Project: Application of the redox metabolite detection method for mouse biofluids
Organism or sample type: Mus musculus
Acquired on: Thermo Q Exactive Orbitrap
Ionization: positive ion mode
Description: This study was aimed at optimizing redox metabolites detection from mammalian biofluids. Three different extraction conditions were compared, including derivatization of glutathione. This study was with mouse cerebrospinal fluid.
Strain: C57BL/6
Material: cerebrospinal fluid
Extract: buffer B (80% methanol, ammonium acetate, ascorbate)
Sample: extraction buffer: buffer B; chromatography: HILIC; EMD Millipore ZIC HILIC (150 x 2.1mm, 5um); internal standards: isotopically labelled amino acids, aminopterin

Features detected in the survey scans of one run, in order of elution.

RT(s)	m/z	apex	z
8	214.228	3.0e4	-
10	792.705	3.4e4	-
10	139.120	3.3e4	-
10	806.721	3.1e4	-
10	221.074	2.7e4	-
11	125.096	3.3e4	-
11	127.112	2.5e4	-
11	124.039	2.4e4	-
13	304.899	3.0e4	-
14	193.002	4.2e4	-
14	251.070	3.0e4	-
14	152.118	2.4e4	-
16	111.055	3.5e4	-
17	302.164	3.6e4	-
17	682.595	3.0e4	-
17	121.040	2.7e4	-
19	450.369	2.3e4	-
19	238.200	2.2e4	-
20	296.243	4.1e4	-
20	186.185	4.0e4	-
20	738.659	3.2e4	-
20	337.143	3.2e4	-
20	759.220	3.0e4	-
20	891.817	2.7e4	-
20	273.253	2.6e4	-
22	521.439	4.4e4	-
22	322.910	3.7e4	-
22	169.122	3.2e4	-
22	769.707	2.9e4	-
23	272.138	3.6e4	-
23	312.228	3.1e4	-
23	604.441	2.9e4	-
25	378.260	3.0e4	-
25	115.075	2.8e4	-
25	275.258	2.1e4	-
26	224.185	3.6e4	-
28	411.179	3.0e4	-
28	392.373	2.7e4	-
28	154.134	2.6e4	-
28	143.118	2.4e4	-
